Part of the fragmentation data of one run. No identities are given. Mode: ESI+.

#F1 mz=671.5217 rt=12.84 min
111.0898 (2), 132.0747 (2), 206.1440 (2), 208.1488 (2), 249.1487 (4), 263.1629 (2), 293.1691 (2), 294.2115 (2), 319.2202 (2), 354.2530 (2), 364.2558 (3), 506.5169 (2), 596.7983 (2), 625.2644 (2), 627.4968 (2), 668.1809 (2), 668.4858 (4), 668.5627 (4), 669.4199 (4), 669.5005 (34), 669.9749 (2), 671.5223 (100)

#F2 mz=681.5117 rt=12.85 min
88.0528 (3), 169.0489 (2), 235.1317 (2), 263.1613 (5), 269.2074 (2), 279.2296 (3), 303.8638 (4), 304.2332 (2), 307.2622 (3), 344.3053 (2), 374.2482 (4), 387.3016 (2), 533.4333 (2), 545.1860 (2), 590.5447 (3), 607.4638 (2), 677.5317 (5), 678.5008 (7), 678.5305 (11), 679.4131 (3), 679.5167 (28), 681.5070 (100)

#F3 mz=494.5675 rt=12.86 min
99.1145 (1), 179.0680 (1), 187.0349 (6), 188.0387 (1), 205.0482 (2), 242.2845 (2), 302.1764 (1), 307.2955 (1), 317.2439 (1), 318.0082 (1), 318.1241 (1), 387.3668 (1), 405.3734 (1), 414.2774 (1), 429.3315 (1), 438.4637 (1), 453.3383 (3), 454.3188 (1), 474.9790 (1), 490.9476 (1), 492.5432 (1), 494.5655 (100)

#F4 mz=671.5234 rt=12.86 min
101.0695 (2), 159.1086 (2), 182.8008 (2), 207.1342 (2), 208.1441 (2), 263.1656 (3), 307.2682 (2), 307.8398 (2), 347.2554 (4), 361.2380 (2), 364.2674 (2), 366.1826 (2), 513.3637 (2), 578.5470 (2), 616.3755 (2), 668.1059 (2), 668.5085 (3), 668.5524 (6), 669.3835 (2), 669.5112 (28), 669.9817 (2), 671.5195 (100)

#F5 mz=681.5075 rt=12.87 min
121.1055 (3), 197.1359 (2), 239.1231 (3), 247.1630 (2), 248.1920 (3), 251.8186 (3), 263.1670 (4), 264.1665 (2), 322.2097 (3), 352.1995 (2), 525.4725 (3), 529.2979 (4), 574.4874 (3), 591.5023 (3), 613.3797 (3), 667.5362 (3), 677.5670 (3), 678.5248 (18), 679.3839 (3), 679.4293 (3), 679.5278 (22), 681.5081 (100)

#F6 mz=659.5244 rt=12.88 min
101.0687 (2), 117.0876 (1), 135.1188 (1), 177.1233 (1), 235.1295 (2), 292.1952 (1), 420.4113 (1), 445.3642 (1), 447.3838 (4), 448.3914 (2), 487.4102 (1), 492.3044 (1), 519.4142 (2), 520.4111 (1), 559.4413 (2), 579.4720 (1), 624.4337 (1), 641.5567 (1), 656.3010 (1), 656.5204 (4), 657.5094 (25), 659.5248 (100)

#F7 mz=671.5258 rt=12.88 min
92.0703 (3), 119.0911 (3), 191.1053 (3), 194.1297 (5), 263.1660 (6), 264.1672 (2), 275.1592 (3), 288.2365 (2), 360.2291 (2), 364.2647 (3), 430.3162 (2), 449.2787 (2), 577.5020 (2), 578.9023 (3), 652.5233 (2), 668.4454 (3), 668.4962 (4), 668.5392 (5), 669.4263 (3), 669.5099 (36), 669.9658 (4), 671.5234 (100)

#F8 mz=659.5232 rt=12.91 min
121.1052 (2), 123.0293 (1), 235.1286 (3), 329.2426 (1), 447.3812 (5), 519.3992 (1), 520.4135 (2), 559.4400 (2), 568.4774 (1), 569.5074 (1), 641.5332 (1), 655.5153 (1), 656.5281 (9), 657.4056 (2), 657.5087 (32), 657.8120 (1), 659.5231 (100)

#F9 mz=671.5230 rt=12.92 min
95.0801 (3), 101.0671 (3), 183.1409 (2), 207.1320 (3), 223.1262 (2), 236.1776 (2), 249.1478 (2), 263.1599 (6), 275.1740 (3), 329.2452 (2), 344.2433 (2), 347.2581 (4), 437.3165 (2), 520.3232 (2), 571.4846 (2), 575.4738 (3), 636.4138 (3), 668.4944 (9), 668.5448 (4), 669.5031 (43), 669.9866 (3), 671.5225 (100)

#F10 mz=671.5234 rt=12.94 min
101.0719 (3), 137.1109 (3), 139.1175 (3), 212.0696 (3), 249.1124 (5), 263.1639 (7), 279.2399 (4), 302.7085 (3), 324.2118 (3), 347.2431 (4), 351.7216 (3), 361.2350 (4), 364.2579 (3), 367.2381 (3), 559.4630 (3), 667.4749 (4), 668.3999 (6), 668.4946 (7), 668.5428 (7), 669.4528 (12), 669.5070 (57), 671.5239 (100)

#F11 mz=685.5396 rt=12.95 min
93.0685 (3), 101.0724 (3), 124.0841 (3), 214.1678 (2), 223.1350 (2), 250.1424 (2), 263.1636 (5), 264.1599 (2), 329.2440 (2), 376.2501 (7), 445.3659 (2), 481.4300 (2), 497.2491 (2), 501.4724 (2), 527.4720 (2), 649.4833 (3), 667.5214 (4), 667.5602 (3), 681.5109 (4), 682.5093 (20), 683.5202 (62), 685.5373 (100)

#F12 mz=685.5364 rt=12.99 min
263.1592 (8), 319.1876 (5), 330.2545 (4), 331.2607 (3), 372.1054 (3), 374.2616 (3), 376.2599 (25), 377.2591 (7), 445.3688 (6), 649.4592 (4), 667.5353 (9), 681.5121 (6), 682.5109 (27), 683.4347 (3), 683.5194 (95), 685.5383 (100)

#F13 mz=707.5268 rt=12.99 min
101.0764 (3), 184.0718 (6), 211.0943 (2), 247.1720 (2), 250.1181 (8), 283.0414 (1), 319.2424 (2), 372.2422 (2), 400.2540 (3), 486.2029 (2), 571.3405 (2), 614.5236 (2), 703.5231 (2), 703.5533 (4), 704.4803 (3), 704.5509 (18), 704.7283 (2), 705.3376 (2), 705.4538 (3), 705.5714 (15), 705.8347 (2), 707.5232 (100)

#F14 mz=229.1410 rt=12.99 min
153.8348 (11), 163.9689 (9), 181.9766 (13), 187.0902 (10), 229.1437 (100)

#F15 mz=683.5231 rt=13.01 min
100.1148 (3), 109.0632 (3), 127.0774 (3), 139.0717 (3), 169.0538 (3), 263.1535 (3), 289.2570 (3), 330.2517 (8), 374.2455 (3), 375.2478 (3), 376.2572 (32), 377.2589 (8), 378.2751 (4), 443.3603 (3), 444.3369 (4), 445.3698 (11), 667.5237 (9), 680.5011 (9), 680.5528 (6), 681.4426 (4), 681.5134 (66), 683.5229 (100)

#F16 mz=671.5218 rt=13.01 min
94.9373 (2), 127.0623 (3), 239.2025 (2), 247.2417 (2), 263.1704 (3), 280.1783 (2), 294.1746 (2), 305.1716 (2), 307.2559 (2), 362.2365 (2), 364.2686 (3), 389.2853 (3), 391.2802 (2), 403.3238 (4), 426.9030 (2), 545.4863 (2), 668.4935 (11), 668.5544 (7), 669.4152 (3), 669.5090 (45), 669.6530 (3), 671.5236 (100)

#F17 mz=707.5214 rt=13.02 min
101.0705 (5), 137.1039 (1), 166.1304 (1), 184.0770 (1), 200.0188 (1), 214.8009 (1), 250.1173 (3), 264.1804 (1), 273.1914 (1), 330.2497 (1), 396.1932 (1), 399.2836 (1), 400.2555 (3), 461.1835 (1), 530.3423 (1), 601.4202 (1), 669.5568 (1), 703.5483 (3), 704.5493 (11), 705.3807 (1), 705.5599 (15), 707.5212 (100)

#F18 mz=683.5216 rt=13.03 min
83.0649 (3), 135.1160 (3), 139.0738 (7), 183.0563 (2), 255.1400 (2), 263.1698 (3), 279.2253 (2), 320.1884 (3), 330.2539 (10), 376.2583 (16), 389.3762 (2), 545.4179 (3), 611.3591 (2), 667.5241 (10), 668.5269 (4), 680.4913 (3), 680.5569 (9), 680.8566 (4), 681.4283 (6), 681.5060 (71), 681.9051 (3), 683.5204 (100)

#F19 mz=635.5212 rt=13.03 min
123.1171 (5), 245.2269 (5), 494.3856 (3), 527.4800 (17), 528.4852 (8), 543.4680 (6), 545.4940 (18), 617.5363 (5), 619.5118 (4), 620.5590 (3), 631.5166 (5), 632.5026 (10), 632.5155 (10), 633.1432 (3), 633.3962 (5), 633.5051 (100), 635.5166 (32)

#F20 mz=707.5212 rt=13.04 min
101.0696 (4), 102.1190 (1), 118.0897 (1), 135.1203 (1), 169.0531 (1), 184.0740 (2), 250.1218 (1), 299.0612 (1), 330.2561 (1), 331.2641 (1), 400.2574 (2), 486.3605 (1), 488.4281 (1), 609.5001 (1), 703.5492 (4), 704.4576 (1), 704.5527 (9), 704.8143 (1), 704.9410 (1), 705.3961 (1), 705.5565 (11), 707.5209 (100)

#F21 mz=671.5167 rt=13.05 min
87.0478 (3), 109.0641 (3), 122.0268 (3), 272.2031 (4), 273.1453 (3), 288.1927 (2), 307.2613 (3), 331.2615 (4), 362.2383 (3), 560.0630 (3), 620.0876 (3), 643.4759 (3), 651.4949 (4), 666.0320 (3), 667.4882 (4), 668.4767 (6), 669.2751 (3), 669.4067 (3), 669.5073 (50), 669.5776 (4), 669.9883 (3), 671.5219 (100)

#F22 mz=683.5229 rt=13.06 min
81.0698 (2), 95.0844 (2), 101.0712 (2), 135.1144 (2), 169.0473 (3), 319.1882 (3), 330.2525 (3), 331.2548 (2), 376.2588 (18), 377.2610 (3), 445.3698 (4), 446.3681 (3), 573.5253 (2), 663.5464 (2), 667.5262 (8), 668.5347 (5), 680.3411 (2), 680.4609 (2), 680.5306 (4), 681.4437 (7), 681.5073 (45), 683.5239 (100)

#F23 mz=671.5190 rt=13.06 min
121.1032 (5), 132.1029 (4), 149.0634 (3), 167.0533 (3), 177.1328 (3), 225.0644 (3), 275.1614 (3), 336.7260 (4), 353.0393 (4), 364.2604 (5), 367.2171 (3), 393.2299 (3), 441.1957 (3), 548.5109 (4), 605.4564 (3), 613.4502 (3), 650.4777 (3), 667.4890 (3), 668.4835 (5), 669.4288 (5), 669.5065 (50), 671.5212 (100)

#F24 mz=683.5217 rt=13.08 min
101.0709 (1), 132.1029 (1), 147.1169 (1), 315.3647 (1), 319.1921 (2), 330.2561 (1), 348.4280 (1), 376.2581 (11), 377.2614 (2), 443.3517 (1), 445.3611 (2), 553.3389 (1), 565.5078 (1), 625.5011 (2), 665.4968 (1), 667.5187 (3), 668.5404 (1), 679.5309 (2), 680.5320 (3), 681.4429 (4), 681.5076 (32), 683.5219 (100)

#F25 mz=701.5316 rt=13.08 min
101.0727 (4), 139.1153 (2), 194.1616 (3), 205.1097 (2), 309.2452 (2), 330.2536 (4), 331.2622 (3), 359.0274 (2), 382.9460 (2), 397.1922 (3), 477.2289 (2), 577.5033 (2), 636.7993 (2), 697.4895 (3), 698.3962 (2), 698.4874 (13), 698.5381 (8), 698.9956 (9), 699.4014 (2), 699.4556 (3), 699.5247 (21), 701.5313 (100)

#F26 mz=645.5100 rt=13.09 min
129.0601 (6), 133.1051 (6), 144.1288 (6), 164.1059 (7), 211.0884 (8), 307.2180 (6), 307.2665 (10), 317.1842 (8), 334.2112 (6), 343.2619 (6), 357.0629 (8), 363.2527 (8), 364.9127 (8), 467.8263 (10), 482.4168 (9), 531.5328 (6), 585.4688 (6), 625.5298 (8), 642.4590 (6), 642.5211 (8), 643.5032 (67), 645.5036 (100)

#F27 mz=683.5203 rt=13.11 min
102.0749 (1), 263.1626 (1), 319.1919 (1), 330.2526 (2), 331.2572 (1), 355.2801 (1), 376.2586 (6), 377.2589 (2), 378.2768 (1), 408.2394 (1), 593.5056 (1), 663.5623 (1), 667.5355 (2), 679.5118 (1), 680.4244 (1), 680.4745 (1), 680.5212 (2), 680.5649 (2), 680.6385 (1), 681.3888 (1), 681.5099 (18), 683.5227 (100)

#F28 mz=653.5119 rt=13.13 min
114.1531 (3), 118.0888 (4), 123.1109 (4), 151.0729 (3), 163.1183 (3), 234.1620 (3), 263.1594 (8), 273.1819 (4), 276.1656 (3), 297.1816 (4), 344.2300 (4), 346.2477 (8), 477.7642 (4), 543.4656 (5), 611.9285 (4), 615.5494 (3), 617.5194 (3), 650.4874 (13), 651.3758 (4), 651.4940 (49), 651.6798 (3), 653.5093 (100)

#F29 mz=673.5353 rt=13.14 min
164.1178 (3), 167.0973 (3), 186.1093 (3), 255.2018 (4), 256.0760 (3), 257.1857 (3), 264.1559 (4), 277.2133 (3), 292.9088 (3), 329.2401 (3), 390.3549 (3), 454.7085 (5), 473.4036 (3), 566.3423 (4), 613.6867 (3), 670.5024 (25), 671.0906 (5), 671.4396 (7), 671.5204 (90), 673.5377 (100)

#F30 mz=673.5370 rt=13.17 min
195.1259 (3), 205.9646 (4), 235.1299 (3), 265.1452 (3), 347.1690 (3), 362.1757 (3), 394.2563 (3), 465.4452 (3), 480.4827 (3), 529.4607 (3), 545.4543 (3), 573.4432 (3), 579.5204 (3), 588.8997 (4), 589.5338 (3), 633.4874 (3), 635.5696 (3), 670.5023 (19), 670.5544 (5), 671.5245 (74), 672.0304 (3), 673.5416 (100)

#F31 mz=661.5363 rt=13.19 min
109.1012 (4), 177.1647 (7), 307.2646 (4), 351.2625 (4), 384.3147 (3), 433.3974 (4), 520.3954 (4), 523.4686 (6), 525.4591 (3), 542.4990 (3), 567.4651 (4), 569.4929 (18), 570.4853 (5), 643.5433 (4), 644.5417 (4), 658.4434 (4), 658.5153 (36), 658.5945 (3), 659.3537 (5), 659.5220 (100), 661.5344 (40)

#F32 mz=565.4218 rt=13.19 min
149.1312 (8), 173.0943 (13), 174.0948 (6), 191.1040 (11), 243.1362 (5), 252.2704 (7), 256.1451 (6), 258.1592 (41), 259.1678 (6), 262.2521 (6), 264.2692 (73), 265.2744 (24), 330.2547 (30), 331.2704 (9), 527.4843 (12), 544.5089 (49), 545.4981 (26), 546.5043 (13), 547.4916 (8), 562.4909 (33), 563.4049 (14), 565.4224 (100)

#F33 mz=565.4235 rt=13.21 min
173.0961 (27), 174.0996 (5), 191.1089 (6), 252.2691 (7), 258.1582 (42), 259.1613 (7), 264.2701 (54), 265.2726 (22), 282.2779 (8), 330.2508 (29), 331.2602 (5), 405.3714 (5), 527.5098 (5), 529.4996 (7), 544.5114 (28), 545.5121 (21), 546.4932 (5), 547.5195 (5), 562.4929 (9), 563.4211 (8), 563.4991 (4), 565.4236 (100)

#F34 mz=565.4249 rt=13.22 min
173.0933 (9), 191.1043 (4), 193.1538 (2), 252.2684 (3), 258.1621 (15), 259.1663 (3), 264.2690 (23), 265.2721 (5), 273.1828 (2), 310.3094 (3), 330.2524 (14), 331.2576 (4), 405.3714 (2), 527.4854 (4), 529.4938 (1), 544.5098 (18), 545.5098 (9), 546.5137 (3), 547.5134 (2), 562.4962 (6), 563.4046 (3), 565.4247 (100)

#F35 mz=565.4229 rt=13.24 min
173.0947 (14), 174.0970 (1), 191.1051 (5), 243.1368 (3), 252.2679 (2), 258.1602 (17), 259.1678 (1), 264.2673 (7), 265.2560 (2), 273.1835 (2), 282.2791 (2), 310.3105 (3), 330.2540 (17), 331.2575 (4), 405.3717 (2), 423.3882 (2), 544.5106 (6), 545.5068 (6), 546.4929 (1), 562.4967 (2), 563.4081 (2), 565.4230 (100)

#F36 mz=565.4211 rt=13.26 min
173.0930 (13), 174.0980 (1), 191.1045 (4), 192.1070 (1), 201.0881 (2), 243.1402 (2), 258.1597 (15), 259.1603 (3), 264.2689 (5), 265.2562 (2), 282.2809 (3), 299.3060 (1), 330.2531 (21), 331.2584 (5), 332.2571 (1), 405.3791 (1), 527.4796 (1), 544.5082 (3), 545.5038 (3), 562.4850 (2), 563.4026 (1), 565.4220 (100)

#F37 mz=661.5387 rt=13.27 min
235.1280 (3), 307.2589 (5), 523.4517 (4), 569.4912 (8), 570.4970 (4), 644.5240 (3), 657.5032 (3), 658.5096 (57), 659.5215 (100), 661.5336 (100)

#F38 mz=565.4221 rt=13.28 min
123.0406 (1), 173.0942 (13), 191.1051 (3), 201.0915 (1), 243.1357 (1), 258.1591 (16), 259.1635 (3), 264.2686 (2), 265.2659 (1), 273.1832 (1), 282.2790 (1), 309.3264 (1), 330.2527 (17), 331.2552 (3), 405.3759 (1), 544.5103 (2), 545.5189 (1), 547.4995 (1), 562.4843 (2), 563.4035 (1), 563.4536 (1), 565.4219 (100)

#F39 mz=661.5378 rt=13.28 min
79.0541 (3), 263.1613 (4), 319.2173 (3), 519.3936 (4), 523.4475 (5), 524.4471 (4), 541.4852 (4), 569.4924 (7), 570.5040 (4), 657.4656 (7), 657.5106 (7), 658.5100 (30), 659.4144 (5), 659.5222 (100), 661.5399 (86)

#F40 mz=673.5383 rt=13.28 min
95.0847 (3), 132.1019 (8), 180.1199 (2), 331.1910 (2), 421.3210 (3), 505.4297 (2), 603.5405 (3), 604.5220 (11), 628.0681 (3), 670.2485 (2), 670.4381 (3), 670.5125 (28), 670.5775 (3), 670.7721 (4), 671.4342 (6), 671.5215 (74), 671.8046 (2), 673.5362 (100)

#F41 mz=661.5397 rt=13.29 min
121.1024 (3), 137.1321 (3), 189.1682 (3), 263.1601 (3), 307.2647 (3), 489.4249 (2), 519.4145 (4), 523.4592 (4), 541.5042 (3), 561.4487 (3), 569.4915 (7), 570.4974 (3), 658.5043 (22), 659.5208 (81), 661.5375 (100)

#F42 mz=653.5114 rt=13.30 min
124.1230 (2), 187.1101 (2), 189.1299 (4), 230.2056 (2), 234.1548 (4), 236.1397 (2), 248.1375 (3), 261.1472 (2), 273.1856 (4), 317.2123 (2), 324.2558 (2), 330.2541 (3), 335.2986 (2), 344.2269 (4), 346.2487 (22), 374.3014 (2), 495.4581 (2), 650.4909 (4), 650.5321 (3), 651.5034 (23), 651.6279 (2), 653.5134 (100)

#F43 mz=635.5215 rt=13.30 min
143.0882 (5), 187.1520 (5), 213.0922 (4), 309.2790 (4), 315.2094 (4), 325.3046 (4), 328.2465 (4), 331.2666 (4), 368.9577 (4), 385.3811 (4), 463.4261 (4), 527.4873 (7), 533.4124 (4), 545.4967 (14), 614.5223 (20), 615.5288 (8), 631.4850 (5), 631.5221 (5), 632.5272 (83), 633.4164 (7), 633.5075 (69), 635.5219 (100)

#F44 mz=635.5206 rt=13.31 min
90.0580 (4), 181.0880 (4), 248.1911 (4), 271.0899 (4), 307.2603 (6), 326.2244 (5), 330.2644 (4), 347.2951 (4), 409.2761 (4), 493.3934 (10), 527.4836 (5), 528.4780 (4), 613.5134 (5), 614.5159 (16), 615.5208 (4), 619.5348 (6), 631.5316 (7), 632.4225 (4), 632.5280 (50), 633.1537 (5), 633.5007 (78), 635.5190 (100)

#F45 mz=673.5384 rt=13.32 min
130.1606 (2), 151.1237 (3), 185.1344 (2), 193.1413 (2), 264.1739 (3), 275.1616 (3), 319.2262 (3), 347.2500 (2), 351.2117 (2), 422.3530 (2), 449.3745 (3), 569.4890 (3), 604.5233 (4), 641.4355 (3), 669.5065 (5), 670.5083 (27), 671.4503 (5), 671.5234 (63), 671.6618 (2), 673.5380 (100)

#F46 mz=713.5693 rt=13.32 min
91.0409 (2), 157.1210 (2), 168.1055 (2), 221.1431 (2), 252.2635 (2), 281.1715 (2), 329.2411 (3), 331.2568 (5), 363.2454 (3), 378.2266 (2), 406.3014 (5), 407.3045 (2), 429.9931 (3), 431.2103 (2), 538.4060 (2), 575.5049 (2), 589.7180 (3), 608.2057 (2), 709.5424 (3), 710.5413 (10), 711.5549 (17), 713.5667 (100)

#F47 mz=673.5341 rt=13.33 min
119.0881 (3), 132.1068 (5), 135.1133 (3), 137.0628 (3), 248.2026 (3), 277.1750 (3), 365.2712 (3), 422.3054 (3), 430.1028 (3), 435.3159 (3), 468.3647 (4), 503.4397 (3), 604.5274 (5), 606.8551 (3), 664.6390 (3), 669.5049 (3), 669.5673 (6), 670.5046 (38), 671.3605 (4), 671.4254 (3), 671.5209 (76), 673.5344 (100)

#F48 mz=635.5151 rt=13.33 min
137.1309 (4), 175.1511 (8), 188.1543 (4), 263.1704 (5), 291.2309 (6), 307.2377 (4), 330.2566 (8), 374.3019 (4), 461.4565 (5), 527.4697 (7), 541.4075 (5), 543.4747 (5), 545.4913 (19), 546.5008 (5), 613.5112 (4), 614.5158 (13), 615.5263 (11), 631.5084 (10), 631.5494 (7), 632.5283 (86), 633.5013 (100), 635.5192 (93)

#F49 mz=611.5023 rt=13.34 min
131.0876 (8), 145.1001 (10), 161.1308 (5), 206.1420 (4), 322.2920 (5), 327.3060 (5), 389.3412 (5), 393.2831 (4), 405.3696 (5), 409.4135 (4), 493.4953 (7), 519.4777 (6), 562.4868 (6), 573.5233 (13), 574.5214 (4), 575.4777 (6), 577.5285 (5), 595.5221 (5), 608.4700 (28), 609.3439 (6), 609.4792 (55), 611.4973 (100)

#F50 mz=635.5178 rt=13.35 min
110.0358 (5), 195.1008 (11), 331.2604 (5), 411.3109 (5), 463.4243 (6), 464.4114 (5), 493.3547 (6), 493.3862 (11), 503.7443 (5), 543.4783 (14), 545.4909 (10), 614.5165 (19), 615.5332 (5), 616.5236 (5), 621.7401 (6), 631.4646 (8), 631.5253 (7), 632.5285 (88), 633.1467 (6), 633.4357 (8), 633.5058 (98), 635.5165 (100)

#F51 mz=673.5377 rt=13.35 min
90.0518 (3), 130.0672 (2), 162.1059 (3), 163.1535 (2), 190.0497 (3), 195.1127 (3), 223.1274 (3), 263.1638 (6), 347.2654 (2), 439.2858 (2), 511.4568 (3), 562.5189 (3), 604.5562 (3), 608.5081 (3), 615.3916 (2), 670.4125 (2), 670.5067 (26), 670.5682 (5), 671.4262 (4), 671.5202 (52), 671.6138 (2), 673.5403 (100)

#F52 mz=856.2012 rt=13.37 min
148.8233 (5), 223.0640 (11), 301.0540 (8), 321.2160 (5), 325.2183 (6), 358.0716 (5), 359.0237 (6), 372.0997 (5), 373.0979 (15), 380.7534 (5), 390.1087 (7), 445.1156 (5), 446.1188 (7), 496.8444 (5), 499.3687 (5), 684.5343 (8), 795.0532 (13), 852.2558 (9), 852.5587 (7), 852.5986 (10), 853.6547 (6), 856.2024 (100)

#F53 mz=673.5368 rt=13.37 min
95.0876 (2), 143.1132 (3), 221.2274 (2), 236.1745 (2), 244.8177 (2), 303.2262 (2), 307.2478 (3), 347.2571 (3), 354.2372 (2), 361.2433 (3), 369.2808 (2), 467.3124 (2), 494.2362 (2), 604.5079 (2), 661.9012 (2), 669.5132 (4), 670.3259 (2), 670.4050 (2), 670.5013 (22), 670.9570 (2), 671.5212 (49), 673.5351 (100)

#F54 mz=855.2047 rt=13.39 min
224.0627 (4), 247.7903 (4), 251.0871 (4), 268.9966 (5), 285.0148 (5), 297.0889 (5), 299.0595 (6), 301.0625 (4), 355.0673 (14), 356.0572 (6), 357.0694 (10), 359.0215 (5), 360.0251 (7), 373.0966 (9), 448.1187 (4), 631.4816 (4), 641.4283 (4), 852.2473 (4), 852.5894 (4), 853.5926 (6), 853.6806 (4), 855.2022 (100)

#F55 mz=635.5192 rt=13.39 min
163.1491 (4), 186.1292 (5), 349.3560 (4), 451.4353 (4), 463.4098 (16), 499.4552 (4), 516.3565 (5), 543.4794 (4), 545.5012 (5), 563.5012 (4), 614.5179 (21), 615.5207 (5), 619.5292 (6), 620.5327 (7), 631.5215 (11), 631.5876 (5), 632.2320 (5), 632.4782 (22), 632.5272 (63), 633.4152 (12), 633.5012 (100), 635.5162 (96)

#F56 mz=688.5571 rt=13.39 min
101.0703 (4), 223.1312 (5), 263.1593 (4), 445.3598 (4), 549.4868 (5), 684.5129 (6), 685.3011 (4), 685.4341 (4), 685.5362 (100), 686.4330 (4), 686.4740 (4), 686.5414 (34), 688.5547 (38)

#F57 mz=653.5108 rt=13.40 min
132.1008 (2), 137.1294 (1), 140.0821 (2), 201.0608 (1), 222.1295 (1), 247.1651 (2), 275.1647 (2), 330.2482 (2), 344.2344 (6), 345.2368 (2), 346.2471 (4), 347.2502 (1), 348.2617 (2), 579.2656 (1), 635.4940 (2), 637.5060 (2), 650.5109 (3), 651.3377 (2), 651.4986 (40), 651.6934 (3), 651.9499 (4), 653.5122 (100)

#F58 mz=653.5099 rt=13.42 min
96.0914 (3), 131.0548 (2), 176.1171 (2), 187.0966 (2), 211.0641 (2), 219.1343 (2), 224.8053 (2), 233.1545 (2), 274.1944 (2), 275.1587 (2), 277.1765 (2), 344.2246 (7), 345.2278 (2), 346.2433 (5), 375.2538 (2), 429.2708 (2), 650.4903 (3), 650.5364 (3), 651.4978 (32), 651.6982 (4), 651.9457 (2), 653.5110 (100)

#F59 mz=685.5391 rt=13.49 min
263.1648 (9), 376.2597 (3), 445.3665 (6), 447.3785 (2), 485.4001 (2), 585.4336 (3), 683.4564 (8), 683.5217 (61), 683.9161 (2), 685.5373 (100)

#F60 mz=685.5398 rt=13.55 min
263.1623 (6), 682.5056 (2), 683.5244 (52), 685.5356 (100)

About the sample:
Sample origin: Mus musculus
Instrument: maXis
Preparation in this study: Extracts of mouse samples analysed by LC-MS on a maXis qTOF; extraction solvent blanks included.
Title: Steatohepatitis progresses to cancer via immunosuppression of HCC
